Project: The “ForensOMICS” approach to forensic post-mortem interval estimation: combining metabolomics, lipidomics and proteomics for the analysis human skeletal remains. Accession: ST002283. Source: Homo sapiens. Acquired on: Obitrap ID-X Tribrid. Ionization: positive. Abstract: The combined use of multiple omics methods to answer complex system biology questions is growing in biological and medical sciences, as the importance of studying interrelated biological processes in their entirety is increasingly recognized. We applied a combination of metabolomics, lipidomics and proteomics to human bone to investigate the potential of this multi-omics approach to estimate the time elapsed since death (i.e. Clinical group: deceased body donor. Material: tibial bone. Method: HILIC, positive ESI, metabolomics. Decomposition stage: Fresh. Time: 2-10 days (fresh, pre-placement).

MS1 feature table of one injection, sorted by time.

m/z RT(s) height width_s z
370.735 64 4.7e4 5 -
672.408 64 4.7e4 3 -
771.550 64 4.6e4 5 -
479.642 64 4.6e4 10 -
683.497 64 4.5e4 5 -
655.077 64 4.2e4 23 3
611.386 69 7.9e4 11 -
305.156 69 7.3e4 3 -
844.082 69 7.3e4 11 -
716.435 69 4.9e4 4 -
641.775 69 4.9e4 8 3
349.182 69 4.4e4 16 -
581.701 70 1.6e5 4 -
753.971 70 1.1e5 18 -
602.942 70 9.1e4 3 -
625.727 70 8.1e4 3 -
519.041 70 7.8e4 4 3
713.007 70 6.9e4 5 -
614.481 70 5.9e4 6 -
484.379 70 5.1e4 6 -
543.338 70 4.5e4 4 -
173.462 70 1.4e5 8 -
173.459 73 9.6e4 5 -
651.453 76 7.8e4 2 -
528.905 76 4.1e4 5 -
471.794 76 2.1e5 5 -
453.784 76 8.7e4 5 -
492.815 76 7.9e4 5 -
512.821 76 5.9e4 5 -
521.771 76 4.7e4 7 -
469.798 76 4.3e4 8 -
173.461 77 1.1e5 4 -
554.391 84 5.4e4 20 -
173.458 85 1.0e5 3 -
567.694 85 7.4e4 8 -
637.112 86 4.9e4 16 -
596.710 87 1.2e5 2 -
401.261 87 1.1e5 3 -
611.051 87 1.1e5 4 -
479.308 87 9.6e4 15 -
583.408 87 9.5e4 7 -
612.424 87 8.2e4 3 -
864.035 87 6.9e4 4 -
732.458 87 6.1e4 4 -
492.375 87 6.1e4 4 -
640.736 87 6.1e4 6 -
793.061 87 5.9e4 14 -
602.941 87 5.8e4 5 -
815.075 87 5.7e4 9 -
945.648 87 5.7e4 3 -
680.803 87 5.6e4 5 -
844.583 87 5.5e4 6 -
528.905 87 5.1e4 8 -
464.632 87 5.0e4 9 -
909.620 87 4.9e4 5 -
580.929 87 4.9e4 14 -
584.471 87 4.8e4 2 -
439.381 87 4.8e4 5 -
661.485 87 4.2e4 6 -
483.407 87 4.1e4 13 -
533.840 88 5.1e4 5 -
611.719 89 6.0e4 3 -
859.101 89 4.0e4 14 -
460.310 89 4.0e4 3 -
754.472 90 5.1e4 13 -
820.699 94 4.7e4 3 -
958.805 95 4.8e4 3 -
491.291 96 4.1e4 4 -
790.653 96 1.4e5 6 -
947.770 96 7.4e4 3 -
902.740 96 4.1e4 3 -
904.756 97 2.5e5 6 1
862.745 97 2.1e5 6 1
766.652 97 1.9e5 6 1
886.745 97 1.6e5 5 1
948.785 97 1.2e5 7 -
860.730 97 9.3e4 3 1
938.772 97 6.1e4 5 -
753.406 97 6.0e4 5 -
738.621 97 5.6e4 3 -
709.378 97 5.2e4 3 -
762.216 97 5.1e4 3 -
930.771 97 2.9e5 6 1
758.219 97 2.7e5 5 -
912.761 97 2.5e5 7 1
750.404 97 2.5e5 6 -
934.801 97 2.4e5 7 1
792.667 97 2.4e5 5 1
832.237 97 1.2e5 5 -
833.238 97 1.2e5 5 1
750.519 97 7.8e4 5 -
706.493 97 7.5e4 7 -
759.220 98 2.2e5 5 1
879.739 98 2.1e5 8 -
764.637 98 1.9e5 5 -
534.050 98 1.8e5 5 -
881.755 98 1.7e5 7 -
946.767 98 1.6e5 4 -
644.490 98 1.5e5 5 -
856.741 98 1.4e5 5 -
